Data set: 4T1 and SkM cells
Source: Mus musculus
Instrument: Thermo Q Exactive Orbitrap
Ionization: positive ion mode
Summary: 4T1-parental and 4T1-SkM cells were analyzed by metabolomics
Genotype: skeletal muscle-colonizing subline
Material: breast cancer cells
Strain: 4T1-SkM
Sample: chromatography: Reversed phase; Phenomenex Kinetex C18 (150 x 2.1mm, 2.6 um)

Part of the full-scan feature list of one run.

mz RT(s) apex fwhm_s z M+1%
146.118 103 2.0e5 1 - -
144.081 103 1.7e5 1 - -
263.142 103 1.4e5 2 - -
363.249 103 1.1e5 2 - -
130.065 103 9.6e4 2 - -
286.176 103 7.3e4 2 - -
407.276 103 5.3e4 1 - -
218.139 103 4.6e4 3 - -
295.165 104 3.8e5 2 - -
112.519 104 2.1e5 8 - -
110.522 104 1.6e5 10 - -
288.192 104 1.2e5 2 - -
289.212 104 1.2e5 2 - -
269.095 104 8.0e4 1 - -
316.223 104 6.3e4 2 - -
768.971 104 4.0e5 1 - -
322.223 104 4.0e5 1 - -
651.284 104 3.5e5 1 - -
265.155 104 2.7e5 1 - -
306.228 104 2.2e5 1 - -
714.560 104 2.0e5 2 - -
779.611 104 1.9e5 1 - -
180.102 104 1.6e5 1 - -
768.878 104 1.6e5 1 - -
333.238 104 1.5e5 2 - -
302.208 104 6.7e4 2 - -
846.066 104 3.7e5 1 - -
845.967 104 3.3e5 1 - -
846.167 104 2.9e5 1 - -
846.265 104 2.3e5 2 - -
845.865 104 2.0e5 2 2 91
128.107 104 1.6e5 1 - -
329.150 104 1.5e5 2 - -
135.102 104 1.4e5 2 - -
158.097 104 1.4e5 2 - -
857.568 104 1.1e5 1 - -
845.663 104 9.3e4 1 - -
136.112 104 6.0e4 7 - -
306.191 104 5.7e4 2 - -
202.180 105 4.3e5 1 - -
246.206 105 3.7e5 2 - -
156.102 105 2.1e5 1 - -
289.176 105 2.0e5 1 - -
290.232 105 1.9e5 1 - -
303.228 105 1.9e5 2 - -
333.202 105 1.6e5 2 - -
232.191 105 1.3e5 2 - -
112.517 105 1.2e5 10 - -
144.066 105 1.1e5 6 - -
139.075 105 1.0e5 4 - -
342.239 105 7.5e4 1 - -
276.217 105 7.5e4 2 - -
377.228 105 5.9e4 2 - -
236.957 105 5.2e4 3 - -
100.011 105 6.4e4 13 - -
276.180 106 3.1e5 2 - -
433.245 106 2.1e5 2 - -
159.084 106 1.9e5 4 - -
195.088 106 1.0e5 74 - -
119.014 106 8.9e4 6 - -
140.951 106 5.5e4 3 - -
317.243 106 3.6e5 1 - -
361.269 106 3.0e5 2 - -
303.191 106 2.9e5 1 - -
117.959 106 2.3e5 10 - -
325.173 106 1.9e5 1 - -
347.254 106 1.9e5 3 - -
158.118 106 1.8e5 1 - -
320.207 106 1.8e5 2 - -
126.972 106 1.5e5 10 - -
150.996 106 1.3e5 7 - -
152.995 106 1.2e5 11 - -
143.011 106 1.1e5 5 - -
391.282 106 9.0e4 4 - -
182.022 106 8.5e4 9 - -
167.034 106 8.2e4 2 - -
124.956 106 7.4e4 9 - -
164.067 106 6.3e4 5 - -
69.994 106 6.1e4 3 - -
261.465 106 5.8e4 4 - -
230.139 106 5.6e4 2 - -
97.514 106 5.4e4 2 - -
182.018 106 4.8e4 2 - -
143.070 106 4.2e4 2 - -
208.039 106 4.2e5 5 - -
259.165 106 3.2e5 1 - -
347.218 106 2.9e5 2 - -
125.096 106 2.7e5 2 - -
153.091 106 2.7e5 2 - -
193.143 106 2.3e5 1 - -
166.991 106 2.2e5 5 - -
238.201 106 2.1e5 2 - -
176.143 106 1.4e5 4 - -
188.979 106 8.0e4 8 - -
192.022 106 7.3e4 4 - -
91.008 106 7.0e4 3 - -
132.048 106 6.8e4 61 - -
190.050 106 6.5e4 2 - -
92.503 106 6.3e4 3 - -
123.046 106 6.1e4 3 - -
146.980 106 5.9e4 3 - -
118.028 106 4.9e4 2 - -
125.972 106 4.5e4 10 - -
211.132 106 4.2e4 2 - -
171.149 107 4.3e5 75 1 12
233.186 107 4.0e5 1 - -
110.522 107 3.6e5 2 - -
130.522 107 3.3e5 9 - -
116.524 107 1.4e5 5 - -
183.102 107 1.2e5 5 - -
112.967 107 1.2e5 5 - -
118.032 107 1.1e5 3 - -
285.132 107 9.9e4 2 - -
85.067 107 9.1e4 2 - -
147.031 107 8.9e4 5 - -
239.175 107 8.2e4 3 - -
224.011 107 7.6e4 3 - -
125.060 107 7.5e4 6 - -
237.020 107 7.1e4 7 - -
219.976 107 7.0e4 2 - -
113.518 107 6.7e4 4 - -
142.991 107 6.7e4 15 - -
213.110 107 6.3e4 2 - -
247.468 107 6.0e4 3 - -
143.959 107 5.6e4 11 - -
193.504 107 4.7e4 2 - -
132.065 107 4.3e4 10 - -
112.520 107 4.7e5 9 - -
287.232 107 4.1e5 1 - -
226.012 107 3.9e5 4 - -
215.983 107 3.7e5 3 - -
94.045 107 3.3e5 52 - -
178.991 107 3.2e5 5 - -
196.017 107 2.8e5 4 - -
181.988 107 2.7e5 5 - -
174.957 107 2.5e5 4 - -
98.014 107 2.1e5 12 - -
140.996 107 1.5e5 11 - -
125.530 107 1.3e5 5 - -
89.008 107 1.2e5 4 - -
363.238 107 1.1e5 1 - -
98.961 107 1.0e5 10 - -
108.023 107 1.0e5 8 - -
159.986 107 7.8e4 7 - -
176.953 107 7.8e4 6 - -
214.012 107 7.5e4 2 - -
185.984 107 7.3e4 14 - -
260.185 107 7.1e4 2 - -
196.993 107 5.2e4 3 - -
95.044 107 5.1e4 7 - -
123.049 107 4.0e5 6 - -
315.143 107 3.9e5 3 - -
89.507 107 3.1e5 4 - -
200.012 107 2.6e5 9 - -
160.984 107 2.5e5 8 - -
114.017 107 2.3e5 9 - -
111.541 107 2.3e5 7 - -
217.979 107 2.0e5 3 - -
84.081 107 2.0e5 21 - -
69.045 107 1.9e5 10 - -
228.007 107 1.7e5 8 - -
143.981 107 1.5e5 4 - -
157.989 107 1.4e5 5 - -
133.065 107 1.3e5 3 - -
317.207 107 1.3e5 3 - -
123.080 107 1.1e5 8 - -
213.983 107 1.1e5 2 - -
169.086 107 9.8e4 7 - -
168.999 107 9.3e4 4 - -
199.015 107 8.2e4 8 - -
149.988 107 7.0e4 3 - -
354.931 107 5.8e4 1 - -
304.212 107 5.2e4 6 - -
91.505 108 3.5e5 8 - -
109.022 108 3.0e5 9 - -
297.133 108 1.3e5 1 - -
186.112 108 1.2e5 1 - -
130.533 108 1.1e5 11 - -
202.509 108 1.1e5 7 - -
227.128 108 1.0e5 3 - -
90.091 108 8.8e4 11 - -
361.233 108 8.3e4 3 - -
134.530 108 7.6e4 3 - -
165.983 108 7.0e4 3 - -
339.189 108 6.6e4 2 - -
145.980 108 4.8e4 3 - -
245.138 108 1.7e5 1 - -
199.180 108 6.1e4 11 - -
173.096 108 4.3e5 1 - -
178.057 108 1.4e5 1 - -
394.071 108 1.3e5 2 - -
367.220 108 1.2e5 1 - -
263.127 108 1.1e5 1 - -
391.044 108 9.9e4 2 - -
101.060 108 8.1e4 7 - -
250.147 108 6.6e4 7 - -
126.055 108 3.9e4 2 - -
239.577 109 3.9e5 2 2 18
188.092 109 3.7e5 1 - -
197.551 109 3.7e5 2 - -
